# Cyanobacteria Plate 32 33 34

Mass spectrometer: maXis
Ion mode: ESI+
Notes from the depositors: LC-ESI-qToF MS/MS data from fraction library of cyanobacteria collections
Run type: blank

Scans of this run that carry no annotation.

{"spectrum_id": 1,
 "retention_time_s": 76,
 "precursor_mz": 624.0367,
 "mz_array": [269.9354, 285.9570, 289.9402, 311.9464, 331.9579, 351.9595, 353.9572, 391.9808, 392.0348, 393.9711, 413.9672, 415.9734, 455.9862, 457.9820, 475.9898, 477.9882, 496.0040, 540.0021, 541.0092, 558.0076, 622.0286, 624.0301],
 "intensity_array": [3, 4, 3, 4, 5, 7, 5, 3, 3, 4, 4, 4, 4, 3, 6, 6, 3, 14, 3, 5, 100, 4]}

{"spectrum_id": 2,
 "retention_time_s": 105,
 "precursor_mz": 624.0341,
 "mz_array": [125.9888, 225.9887, 274.9317, 287.9478, 289.9426, 291.9316, 331.9516, 333.9494, 352.9477, 353.9553, 393.9730, 411.9789, 413.9779, 415.9753, 455.9878, 457.9890, 475.9946, 477.9905, 540.0093, 541.0112, 558.0204, 622.0287],
 "intensity_array": [4, 4, 3, 3, 4, 3, 7, 4, 3, 3, 8, 3, 8, 6, 10, 5, 8, 8, 16, 3, 7, 100]}

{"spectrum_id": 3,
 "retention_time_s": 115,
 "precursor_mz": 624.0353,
 "mz_array": [204.9724, 243.9370, 245.9379, 289.9431, 329.9556, 331.9539, 349.9655, 351.9573, 354.9379, 393.9689, 413.9814, 414.9597, 415.9698, 455.9855, 457.9828, 475.9921, 477.9887, 478.9953, 540.0041, 558.0203, 622.0284, 624.0382],
 "intensity_array": [2, 2, 3, 2, 2, 3, 3, 5, 3, 13, 3, 3, 5, 6, 4, 3, 5, 3, 11, 7, 100, 6]}

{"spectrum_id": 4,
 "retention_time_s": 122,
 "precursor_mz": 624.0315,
 "mz_array": [225.0036, 269.9358, 289.9386, 290.9258, 309.9460, 329.9605, 331.9551, 352.9505, 371.9713, 393.9729, 395.9655, 413.9736, 415.9738, 455.9857, 457.9827, 475.9968, 477.9884, 540.0004, 541.0029, 558.0173, 622.0298, 624.0295],
 "intensity_array": [3, 6, 6, 6, 3, 3, 10, 3, 4, 13, 3, 4, 3, 8, 4, 3, 9, 19, 3, 8, 100, 4]}

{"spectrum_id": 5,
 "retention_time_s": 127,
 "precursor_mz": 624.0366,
 "mz_array": [204.9751, 274.9330, 287.9453, 289.9446, 291.9372, 311.9536, 331.9563, 333.9478, 351.9592, 393.9676, 395.9662, 413.9758, 415.9752, 416.9568, 455.9872, 475.9918, 476.9919, 477.9866, 540.0071, 558.0213, 622.0286, 624.0301],
 "intensity_array": [3, 3, 6, 4, 5, 3, 3, 3, 6, 11, 4, 4, 6, 4, 4, 5, 4, 9, 11, 9, 100, 4]}

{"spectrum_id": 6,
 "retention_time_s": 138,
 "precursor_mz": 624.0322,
 "mz_array": [245.9397, 274.9243, 287.9468, 289.9392, 291.9393, 309.9443, 331.9521, 373.9582, 391.9759, 393.9684, 413.9770, 414.0257, 415.9818, 455.9860, 457.9796, 475.9935, 477.9848, 540.0049, 541.0123, 558.0226, 622.0287, 624.0297],
 "intensity_array": [2, 3, 4, 4, 4, 3, 6, 3, 2, 7, 4, 2, 7, 6, 6, 3, 8, 14, 4, 4, 100, 2]}

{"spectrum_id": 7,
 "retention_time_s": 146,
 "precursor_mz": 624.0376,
 "mz_array": [287.9423, 289.9436, 290.9282, 291.9432, 309.9518, 311.9447, 331.9519, 334.9351, 373.9644, 393.9682, 411.9747, 413.9706, 415.9716, 455.9888, 475.9936, 477.9894, 540.0057, 558.0180, 559.0215, 622.0292, 622.1359, 624.0300],
 "intensity_array": [3, 5, 4, 3, 5, 3, 7, 3, 5, 10, 3, 6, 3, 6, 5, 7, 18, 6, 5, 100, 3, 5]}

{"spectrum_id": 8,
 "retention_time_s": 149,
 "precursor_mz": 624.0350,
 "mz_array": [206.9662, 246.9153, 267.9448, 269.9346, 307.9454, 329.9556, 331.9560, 333.9459, 349.9576, 351.9568, 393.9741, 395.9654, 413.9815, 414.9676, 415.9769, 475.9923, 477.9868, 540.0057, 558.0204, 602.0223, 622.0294, 624.0328],
 "intensity_array": [4, 4, 3, 3, 4, 3, 6, 3, 5, 4, 6, 3, 8, 3, 4, 4, 10, 20, 3, 4, 100, 4]}

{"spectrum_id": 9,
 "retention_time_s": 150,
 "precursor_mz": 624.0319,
 "mz_array": [125.9902, 191.9603, 246.9212, 248.9799, 249.9837, 287.9461, 289.9519, 291.9427, 311.9407, 333.9406, 336.9482, 351.9646, 354.9412, 393.9690, 413.9721, 415.9701, 455.9887, 475.9938, 477.9891, 540.0049, 558.0111, 622.0316],
 "intensity_array": [4, 4, 3, 7, 4, 3, 4, 5, 3, 4, 5, 5, 3, 10, 6, 10, 7, 4, 11, 14, 5, 100]}

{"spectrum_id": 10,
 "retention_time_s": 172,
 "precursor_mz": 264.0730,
 "mz_array": [138.9855, 185.1143, 186.1185, 217.0560, 235.0609, 236.0618],
 "intensity_array": [5, 100, 14, 10, 12, 9]}

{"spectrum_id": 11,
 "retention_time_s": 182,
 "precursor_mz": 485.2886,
 "mz_array": [158.0801, 209.1329, 213.1636, 227.1439, 227.1790, 242.1948, 270.1930, 302.1746, 319.2418, 337.2499, 338.2531, 412.2833, 413.2858, 430.2950, 431.2986, 432.3022, 448.3054, 449.3080, 466.3164, 467.3189, 470.2900, 485.2896],
 "intensity_array": [11, 18, 21, 21, 14, 10, 10, 11, 27, 47, 18, 98, 65, 65, 47, 11, 51, 23, 100, 22, 23, 17]}

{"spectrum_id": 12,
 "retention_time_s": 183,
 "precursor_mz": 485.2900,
 "mz_array": [147.1171, 189.1247, 199.1470, 201.1618, 209.1306, 213.1648, 227.1430, 241.1617, 319.2361, 320.2483, 337.2532, 338.2564, 412.2838, 413.2785, 414.2860, 430.2948, 431.3006, 448.3059, 466.3169, 467.3179, 470.2899, 485.2911],
 "intensity_array": [10, 10, 21, 11, 18, 12, 23, 16, 10, 11, 56, 13, 90, 35, 12, 59, 27, 33, 100, 34, 28, 21]}

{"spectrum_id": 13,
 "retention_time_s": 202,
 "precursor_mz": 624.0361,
 "mz_array": [125.9874, 269.9387, 289.9432, 308.9395, 309.9567, 311.9444, 329.9622, 331.9478, 351.9568, 352.9481, 353.9592, 393.9734, 413.9695, 415.9627, 455.9813, 475.9906, 477.9887, 540.0066, 558.0122, 622.0300],
 "intensity_array": [5, 8, 5, 4, 4, 4, 5, 4, 4, 4, 4, 5, 7, 5, 9, 7, 12, 10, 9, 100]}

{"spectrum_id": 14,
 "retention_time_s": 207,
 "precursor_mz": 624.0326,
 "mz_array": [243.9432, 274.9315, 290.9311, 331.9541, 351.9716, 372.9899, 393.9702, 413.9700, 415.9714, 455.9882, 457.9643, 475.9912, 477.9867, 494.0038, 540.0047, 558.0146, 622.0274, 622.1137],
 "intensity_array": [3, 3, 3, 4, 3, 3, 5, 7, 4, 11, 4, 8, 10, 3, 15, 7, 100, 4]}

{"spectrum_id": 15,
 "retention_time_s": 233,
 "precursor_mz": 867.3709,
 "mz_array": [453.1664, 454.1688, 455.1645, 456.1728],
 "intensity_array": [100, 46, 19, 4]}

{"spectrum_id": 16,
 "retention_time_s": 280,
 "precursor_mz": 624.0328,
 "mz_array": [287.9460, 311.9460, 331.9523, 336.9471, 352.9431, 353.9538, 371.9695, 373.9630, 393.9685, 413.9787, 415.9731, 455.9848, 475.9877, 477.9874, 519.9977, 540.0078, 558.0228, 622.0281, 624.0286],
 "intensity_array": [4, 4, 8, 3, 3, 5, 4, 5, 6, 4, 4, 9, 4, 11, 3, 14, 6, 100, 5]}

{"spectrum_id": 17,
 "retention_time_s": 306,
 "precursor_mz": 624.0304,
 "mz_array": [289.9367, 331.9483, 333.9438, 373.9604, 393.9671, 413.9730, 414.9772, 415.9693, 455.9785, 477.9899, 540.0063, 558.0128, 622.0278, 622.4339, 624.0325],
 "intensity_array": [6, 6, 5, 4, 6, 5, 5, 7, 6, 3, 14, 10, 100, 7, 5]}

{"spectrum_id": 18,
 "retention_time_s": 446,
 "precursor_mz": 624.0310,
 "mz_array": [540.0106, 540.9937, 558.0155, 622.0292, 624.0310],
 "intensity_array": [11, 4, 5, 100, 5]}

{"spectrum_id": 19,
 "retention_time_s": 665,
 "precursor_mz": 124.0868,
 "mz_array": [107.0602, 124.0856],
 "intensity_array": [11, 100]}

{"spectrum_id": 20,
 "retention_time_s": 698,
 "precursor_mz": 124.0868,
 "mz_array": [49.4169, 124.0864],
 "intensity_array": [4, 100]}

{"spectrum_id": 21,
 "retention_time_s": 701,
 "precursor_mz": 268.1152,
 "mz_array": [101.0580, 172.0962, 186.1119, 187.1143, 194.0737, 208.0925, 227.1174, 266.1180, 268.1165],
 "intensity_array": [19, 63, 100, 19, 10, 8, 9, 5, 42]}
